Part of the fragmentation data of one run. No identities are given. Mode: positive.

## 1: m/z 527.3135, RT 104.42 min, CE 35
>70% | 394.208	393.291

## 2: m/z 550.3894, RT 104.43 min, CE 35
>70% | 506.072	488.353
30-70% | 394.297	393.102
10-30% | 533.530	504.960	495.279	491.314	390.394	323.301

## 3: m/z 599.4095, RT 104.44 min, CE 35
>70% | 582.424	508.377
30-70% | 507.478
10-30% | 581.641	564.473	221.242
<10% | 420.405	392.384	378.361	222.134

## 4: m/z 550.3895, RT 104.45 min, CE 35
>70% | 505.672	488.113
30-70% | 532.706	523.424	470.108	394.293	393.242
10-30% | 533.507	506.459	495.199

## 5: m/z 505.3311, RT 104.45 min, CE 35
>70% | 489.454
30-70% | 471.429	449.344	281.279
10-30% | 488.706	461.408	447.465	395.338	296.356	270.175

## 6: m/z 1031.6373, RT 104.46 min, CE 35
>70% | 999.359
30-70% | 1014.694	983.504	917.165	841.979	739.706	715.310	606.153	361.675	307.302

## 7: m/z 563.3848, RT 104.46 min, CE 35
>70% | 504.331
30-70% | 545.389	505.454	503.298
10-30% | 546.417	501.432	491.277	490.422	429.194	296.367

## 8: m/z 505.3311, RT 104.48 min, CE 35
>70% | 489.443
30-70% | 447.342	407.099
10-30% | 471.402	451.344	449.299	415.277	391.374	349.243	256.162

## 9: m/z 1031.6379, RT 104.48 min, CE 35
>70% | 1015.991	1015.041
30-70% | 997.770	902.740	779.582	585.999	467.443	452.533	391.062
10-30% | 371.192

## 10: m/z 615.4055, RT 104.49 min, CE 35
>70% | 597.318	523.348
30-70% | 286.189
10-30% | 579.308	557.453	377.301	221.077
<10% | 389.273	277.212	207.193

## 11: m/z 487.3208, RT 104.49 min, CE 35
>70% | 469.287	389.276
30-70% | 431.353	403.316	323.251	307.183	281.222	269.172	149.056
10-30% | 293.201

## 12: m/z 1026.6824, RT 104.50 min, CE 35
>70% | 1001.445	556.367
30-70% | 987.524	752.163	730.209	700.269	646.696	611.312	585.408	559.442

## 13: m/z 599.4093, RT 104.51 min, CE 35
>70% | 583.531	509.301
30-70% | 508.222
10-30% | 565.495	222.106	221.148
<10% | 582.540	379.328	366.376	209.141

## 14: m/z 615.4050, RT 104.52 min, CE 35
>70% | 597.439	523.323
30-70% | 286.268
10-30% | 579.507	557.496	377.130	287.224	251.261	233.263
<10% | 453.341

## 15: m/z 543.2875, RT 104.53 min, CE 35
>70% | 409.157
10-30% | 410.125

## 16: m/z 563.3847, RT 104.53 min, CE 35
>70% | 504.330
30-70% | 545.385	505.425
10-30% | 503.392	490.213	312.346
<10% | 491.312	489.388	311.676	297.691

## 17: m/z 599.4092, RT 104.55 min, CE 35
>70% | 583.394	509.417
30-70% | 508.580
10-30% | 565.412	222.100	221.174
<10% | 521.317	443.288	366.331	282.209

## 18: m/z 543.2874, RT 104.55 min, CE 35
>70% | 409.145
10-30% | 410.123

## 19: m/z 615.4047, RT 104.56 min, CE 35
>70% | 599.473
30-70% | 559.540	557.695	529.337
10-30% | 583.061	525.442	515.566	501.592	445.292	419.348

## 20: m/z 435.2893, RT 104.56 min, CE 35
>70% | 417.353	347.130	298.718
30-70% | 420.280	391.458	363.243	343.261	303.139	191.233	187.108

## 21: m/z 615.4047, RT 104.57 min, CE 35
>70% | 598.497	524.348
30-70% | 557.919	440.385	318.001	287.310	198.199
10-30% | 542.217	405.222	238.177

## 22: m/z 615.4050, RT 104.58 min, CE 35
>70% | 599.513
10-30% | 598.326	581.378	561.516	559.550	529.515	361.362	291.176	286.230
<10% | 461.555

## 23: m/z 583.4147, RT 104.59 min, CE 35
>70% | 566.474
30-70% | 567.306	565.440
10-30% | 527.497	492.366	491.706	300.281	287.058	263.207	221.180

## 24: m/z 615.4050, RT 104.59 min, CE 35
>70% | 598.489
30-70% | 524.412
10-30% | 580.576	572.703	558.204	542.523	537.999	453.761	370.104	310.256

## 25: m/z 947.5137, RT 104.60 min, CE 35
>70% | 670.298
30-70% | 698.319	669.448
10-30% | 789.871
<10% | 930.644	846.608	786.430	613.184	565.431	529.246

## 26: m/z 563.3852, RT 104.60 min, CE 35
>70% | 547.225	433.173	271.016
30-70% | 509.406	473.407	385.360
10-30% | 507.486	407.241	311.279	309.303

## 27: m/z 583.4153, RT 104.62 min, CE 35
>70% | 566.503
30-70% | 565.605	492.392
10-30% | 567.311	510.274	491.403	403.486	247.195	222.271	221.178

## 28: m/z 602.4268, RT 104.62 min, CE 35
>70% | 584.441	510.449
30-70% | 509.425
10-30% | 566.387	508.301	353.216
<10% | 544.611	379.262	367.384	190.137

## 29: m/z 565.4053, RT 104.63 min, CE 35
>70% | 547.433	271.094
30-70% | 433.147
10-30% | 546.693	505.474	473.489	309.232	301.370	275.226	221.155

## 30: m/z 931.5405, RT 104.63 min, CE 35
>70% | 654.316
30-70% | 682.429	681.557	653.377
<10% | 770.599	769.727	519.411	492.380	491.271	405.257

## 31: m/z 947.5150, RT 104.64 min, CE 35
>70% | 670.307
30-70% | 669.283
10-30% | 698.327	695.528
<10% | 930.973	889.068	802.751	697.268	662.591	381.068

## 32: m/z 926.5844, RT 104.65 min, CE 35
>70% | 758.688
30-70% | 744.769
10-30% | 907.577	897.767	882.473	868.498	865.049	810.976	599.397	587.431

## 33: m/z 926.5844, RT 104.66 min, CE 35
>70% | 586.386
30-70% | 908.822	869.974	867.411	715.733	531.272
10-30% | 869.230	793.101	764.012	532.615

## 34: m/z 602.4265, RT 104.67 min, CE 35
>70% | 584.469
30-70% | 510.359	509.327
10-30% | 496.441	451.483	420.782	418.221	394.219	222.112
<10% | 330.858

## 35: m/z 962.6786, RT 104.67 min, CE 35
>70% | 754.278
30-70% | 790.583	683.322

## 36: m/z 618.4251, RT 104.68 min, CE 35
>70% | 600.420
30-70% | 588.302	559.816	514.419	387.303	326.312	309.160	233.205	226.279	213.107

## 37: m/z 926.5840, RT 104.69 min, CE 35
>70% | 868.503	852.586	792.506
30-70% | 864.978	826.727	733.902	645.801	600.648	493.527

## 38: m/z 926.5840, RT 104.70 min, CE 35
>70% | 909.672	793.622
30-70% | 881.844	869.602	797.662	792.445	586.557
10-30% | 431.379	397.989	315.322

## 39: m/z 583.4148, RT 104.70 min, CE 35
>70% | 565.394
30-70% | 491.423
10-30% | 564.662	547.497	375.331	221.230	167.069
<10% | 523.280	377.338	207.236

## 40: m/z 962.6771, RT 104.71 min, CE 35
>70% | 760.398
30-70% | 944.695	919.717

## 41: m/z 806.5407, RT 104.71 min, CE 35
>70% | 748.457
30-70% | 788.026	516.661
10-30% | 788.790	746.888	743.821	700.463	643.684	609.471	492.432

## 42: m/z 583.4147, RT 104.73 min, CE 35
>70% | 565.428
10-30% | 547.463	491.430	221.148	167.147
<10% | 564.491	509.384	377.258	375.275	199.149

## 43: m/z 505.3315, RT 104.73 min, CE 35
>70% | 487.244
10-30% | 469.269	447.442	445.440	405.339	347.330	323.255	283.210	269.136	149.005

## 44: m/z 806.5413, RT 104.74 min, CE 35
>70% | 748.509
30-70% | 788.626	746.575
10-30% | 760.649	702.803	700.473	546.320	495.523	478.562	475.277

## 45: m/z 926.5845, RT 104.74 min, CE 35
>70% | 910.802	909.760	389.364
30-70% | 870.851	869.029	793.565	736.738	735.333	504.573	491.367

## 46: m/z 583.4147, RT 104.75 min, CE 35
>70% | 567.461
30-70% | 493.357
10-30% | 568.280	566.559	549.579	511.393	492.208	475.448
<10% | 383.196	337.307

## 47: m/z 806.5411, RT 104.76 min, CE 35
>70% | 789.393	749.392
30-70% | 771.549	761.628	747.274	693.557	673.433	645.096	643.405
10-30% | 607.462

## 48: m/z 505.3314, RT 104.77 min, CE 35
>70% | 487.287
30-70% | 445.422
10-30% | 469.466	447.233	431.248	405.219	389.257	347.249	323.198	269.192

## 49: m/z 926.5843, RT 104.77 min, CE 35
>70% | 570.706
30-70% | 910.798	898.479	866.159	736.284	628.806	617.166	587.812	585.631	488.699

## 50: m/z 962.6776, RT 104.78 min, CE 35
>70% | 945.701
30-70% | 831.625	799.435	701.723	674.652	649.525	647.721	533.164	465.369
10-30% | 778.186

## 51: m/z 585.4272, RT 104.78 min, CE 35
>70% | 567.473
30-70% | 493.409
10-30% | 511.470	475.433
<10% | 566.417	549.616	529.419	461.366	395.343	309.323

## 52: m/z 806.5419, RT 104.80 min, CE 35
>70% | 789.656
30-70% | 761.451	749.530	747.436
10-30% | 789.021	643.581	617.554	587.382	533.582	511.378

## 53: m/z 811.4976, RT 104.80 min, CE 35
>70% | 519.316
30-70% | 533.278
<10% | 649.483	534.222	520.263	315.235

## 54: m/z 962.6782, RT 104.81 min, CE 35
>70% | 901.641
30-70% | 946.263	703.781	667.277	631.144
10-30% | 944.031	763.183	689.848	663.718	591.568

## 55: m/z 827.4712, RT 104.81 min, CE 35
>70% | 549.217
30-70% | 809.502	535.240
10-30% | 769.694	767.653	765.643	739.561	697.493	533.641	365.328

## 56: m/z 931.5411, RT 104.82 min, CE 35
>70% | 653.352
30-70% | 681.341
<10% | 769.470	682.307	654.432	519.408	491.307	405.332	347.230

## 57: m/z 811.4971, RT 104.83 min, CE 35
>70% | 519.367
30-70% | 533.342
<10% | 649.484	631.575	534.317	520.441	315.210

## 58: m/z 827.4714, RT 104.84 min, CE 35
>70% | 549.277	535.360
30-70% | 809.360
10-30% | 810.012	769.675	767.689	766.822	739.625	738.504	581.172

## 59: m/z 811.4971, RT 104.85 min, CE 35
>70% | 519.314
30-70% | 533.345	520.426
10-30% | 534.315
<10% | 650.540	649.517	316.215	315.198

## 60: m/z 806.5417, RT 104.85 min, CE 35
>70% | 790.664	766.070	741.695	564.453
30-70% | 750.487	720.735	552.180	525.483	507.268	447.239

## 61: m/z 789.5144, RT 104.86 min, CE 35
>70% | 731.510
30-70% | 771.538
10-30% | 729.260	683.387	655.096	625.450	622.508	605.398	519.543	517.196

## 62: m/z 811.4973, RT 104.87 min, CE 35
>70% | 533.328	519.347
30-70% | 534.268	520.323
<10% | 650.483	649.435	371.382	316.384	315.249

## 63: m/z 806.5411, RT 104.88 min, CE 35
>70% | 790.556
30-70% | 774.269	750.522
10-30% | 791.439	762.314	744.381	650.672	609.615	564.363	447.348

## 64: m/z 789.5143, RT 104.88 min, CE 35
>70% | 731.550
30-70% | 771.373	729.559	655.060
10-30% | 727.525	715.398	697.627	625.465	595.301	519.388

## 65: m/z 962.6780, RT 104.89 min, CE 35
>70% | 946.574	497.173
30-70% | 904.662	801.492
10-30% | 905.608	782.982	711.337	478.286	405.384	355.364

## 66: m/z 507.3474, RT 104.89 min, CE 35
>70% | 489.351
30-70% | 447.423
10-30% | 471.472	405.269	389.426	271.206	269.242	219.082
<10% | 407.338	387.249

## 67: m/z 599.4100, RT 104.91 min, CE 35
>70% | 581.434	507.469
10-30% | 563.354	441.266	391.316	377.274	221.203
<10% | 539.341	525.421	417.459

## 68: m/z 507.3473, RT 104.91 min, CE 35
>70% | 489.265
30-70% | 269.176
10-30% | 471.312	449.417	447.254	419.230	395.102	389.348	323.293	271.207

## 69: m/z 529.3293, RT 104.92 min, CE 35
>70% | 395.173	393.246

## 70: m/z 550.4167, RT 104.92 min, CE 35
>70% | 458.392
30-70% | 531.373
10-30% | 532.375	457.775	336.401	209.175
<10% | 297.297	197.206	183.075	173.174

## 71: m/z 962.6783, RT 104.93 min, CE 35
>70% | 890.616	860.770
30-70% | 853.678	819.317	791.701	790.896	774.650	761.988	663.378	491.721

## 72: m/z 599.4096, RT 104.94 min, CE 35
>70% | 581.480
30-70% | 507.377
10-30% | 563.551	221.139
<10% | 567.475	541.406	377.273	373.373	299.309	233.127

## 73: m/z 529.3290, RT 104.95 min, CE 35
>70% | 395.222	393.232
<10% | 511.413

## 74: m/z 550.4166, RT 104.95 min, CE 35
>70% | 458.349
10-30% | 535.380	532.440	531.369	343.244	336.341	298.374	209.034	197.200
<10% | 428.475

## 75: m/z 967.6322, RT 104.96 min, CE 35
>70% | 683.418
30-70% | 687.429
<10% | 949.664	805.593	688.451	684.453	525.408	521.435	405.239

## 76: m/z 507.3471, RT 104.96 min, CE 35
>70% | 490.372
30-70% | 489.718	472.294
10-30% | 491.475	477.112	459.030	448.438	421.146	406.323	270.300

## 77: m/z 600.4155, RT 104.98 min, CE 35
>70% | 582.364
30-70% | 508.368
10-30% | 564.388	449.343
<10% | 490.558	466.302	392.383	378.403	285.087	221.275

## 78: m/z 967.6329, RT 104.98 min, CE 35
>70% | 683.351
30-70% | 687.390
<10% | 949.553	805.586	688.457	684.393	525.370	521.426	405.196	347.128

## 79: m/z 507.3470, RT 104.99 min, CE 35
>70% | 490.366
30-70% | 406.395
10-30% | 477.006	462.448	399.332	396.171	394.047	390.434	284.321	270.060

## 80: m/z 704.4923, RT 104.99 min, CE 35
>70% | 507.464
30-70% | 686.698	685.677	672.688	644.536
10-30% | 672.006	668.711	660.170	643.649	642.488

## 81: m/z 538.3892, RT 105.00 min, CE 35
>70% | 507.088	282.337	281.247
30-70% | 520.317
10-30% | 519.421	503.267	489.241	395.094	299.305	283.172

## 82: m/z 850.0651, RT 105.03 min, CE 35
>70% | 832.835

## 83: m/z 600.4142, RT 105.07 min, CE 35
>70% | 508.396
30-70% | 582.483	507.432
10-30% | 581.450	564.412	520.556	352.433	221.164
<10% | 299.214	222.215

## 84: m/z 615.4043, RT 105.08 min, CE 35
>70% | 523.314
30-70% | 597.360
10-30% | 286.259	221.072
<10% | 579.619	509.553	389.192	377.332	312.163	285.300

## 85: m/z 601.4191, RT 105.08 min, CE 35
>70% | 583.392	509.412
30-70% | 521.425
10-30% | 568.444	565.502	508.323	353.249	352.285	221.171	208.226

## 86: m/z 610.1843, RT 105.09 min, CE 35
>70% | 354.999
10-30% | 281.073	267.069
<10% | 592.766	591.948	589.203	576.964	370.977	339.193	221.116

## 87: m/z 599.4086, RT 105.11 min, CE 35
>70% | 583.405	521.298
30-70% | 509.505	508.472
10-30% | 586.384	565.382	524.931	353.323	286.291	222.152

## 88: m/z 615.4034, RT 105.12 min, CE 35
>70% | 598.369	524.269
10-30% | 597.740	574.890	558.284	523.342	390.301	365.260	286.176	221.078

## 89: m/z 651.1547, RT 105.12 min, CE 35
>70% | 271.130
30-70% | 519.108
<10% | 633.257	565.016	501.186	475.151	433.100	403.248	385.158	313.163

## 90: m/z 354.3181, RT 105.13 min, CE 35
>70% | 313.089
10-30% | 331.069
<10% | 336.131	330.371	326.375	313.975	295.234	128.953

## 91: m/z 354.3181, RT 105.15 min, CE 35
>70% | 313.193
10-30% | 330.960
<10% | 336.167	330.094	295.307	256.120	204.159	128.956

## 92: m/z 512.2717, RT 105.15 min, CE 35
>70% | 471.140
30-70% | 502.651	497.766	493.738	491.061	471.878	470.476	439.033
10-30% | 491.795	397.007

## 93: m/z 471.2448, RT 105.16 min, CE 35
>70% | 429.999
30-70% | 217.864
10-30% | 387.950	176.910
<10% | 453.091	450.307	447.827	447.039	425.019	389.125

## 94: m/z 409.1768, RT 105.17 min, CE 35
>70% | 318.896
30-70% | 368.065
10-30% | 393.020	392.152	391.274	387.740	381.032	371.317	367.267	363.006

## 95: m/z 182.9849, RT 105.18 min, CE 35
>70% | 141.854

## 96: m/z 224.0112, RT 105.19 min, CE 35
>70% | 182.860
10-30% | 207.991
<10% | 209.118	207.051	205.988	202.958	200.793	182.222	180.000	178.094

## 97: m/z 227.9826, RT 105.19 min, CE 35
>70% | 186.835
10-30% | 216.156
<10% | 217.018	210.088	209.261	200.009	199.015	191.892	183.921	182.161

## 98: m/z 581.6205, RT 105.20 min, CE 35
>70% | 560.298	540.103
30-70% | 563.283	561.165	558.072	549.590	547.225	536.726	507.748	491.342

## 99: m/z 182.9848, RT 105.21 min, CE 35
>70% | 141.880

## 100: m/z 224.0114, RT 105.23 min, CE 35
>70% | 182.884
30-70% | 208.064
10-30% | 206.018	203.259	196.036
<10% | 214.800	210.051	209.113	195.034	164.088

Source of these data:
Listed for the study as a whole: Petroselinum crispum, blank sample
Acquired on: LTQ-FT (Thermo Fisher Scientific)
Sample: cultivar: Paramount; organism: Petroselinum crispum; treatment: greenhouse grown, 34S labeled; tissue: shoot
Study: LC-MS analysis of parsley
